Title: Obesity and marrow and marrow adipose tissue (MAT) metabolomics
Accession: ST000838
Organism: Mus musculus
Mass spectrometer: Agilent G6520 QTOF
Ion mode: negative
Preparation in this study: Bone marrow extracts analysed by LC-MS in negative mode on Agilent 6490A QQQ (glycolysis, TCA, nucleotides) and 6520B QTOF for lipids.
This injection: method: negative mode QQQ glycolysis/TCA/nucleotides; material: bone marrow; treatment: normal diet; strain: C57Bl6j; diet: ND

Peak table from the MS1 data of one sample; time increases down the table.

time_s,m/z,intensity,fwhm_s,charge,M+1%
1264,233.926,2.0e3,19,-,-
1265,503.276,1.5e3,19,-,-
1266,487.286,4.3e3,19,1,33
1266,174.952,1.6e3,20,-,-
1266,284.269,1.1e3,21,-,-
1267,292.893,2.2e3,19,-,-
1267,364.890,2.2e3,18,-,-
1267,281.251,1.4e3,14,-,-
1268,461.271,3.5e3,20,1,29
1269,558.067,2.8e3,19,-,-
1269,247.043,1.9e3,19,-,-
1270,336.900,1.8e3,21,1,25
1270,407.283,1.6e3,21,-,-
1270,505.277,1.1e3,15,-,-
1271,283.266,4.2e3,21,-,-
1271,433.297,1.8e3,19,1,35
1271,108.903,1.2e3,19,-,-
1271,366.888,1.2e3,18,-,-
1272,175.044,4.2e3,20,1,15
1272,463.269,1.5e3,19,-,-
1272,160.843,1.5e3,20,-,-
1272,287.914,1.3e3,19,-,-
1273,667.095,3.7e3,10,1,32
1273,210.933,3.0e3,19,-,-
1273,489.281,2.2e3,19,-,-
1273,306.078,3.7e3,19,-,-
1273,154.947,3.4e3,19,-,-
1273,258.922,1.7e3,20,-,-
1273,444.244,1.1e3,17,-,-
1274,255.234,5.1e3,20,-,-
1274,288.911,3.7e3,19,-,-
1274,310.903,1.7e3,18,-,-
1275,162.840,1.4e3,21,-,-
1279,347.042,4.4e3,5,-,-
1283,210.930,1.4e3,9,-,-
1284,59.015,4.5e3,4,-,-
1287,128.036,3.8e3,9,-,-
1287,283.265,3.7e3,9,-,-
1287,668.086,2.4e3,4,1,25
1287,667.096,2.4e3,9,-,-
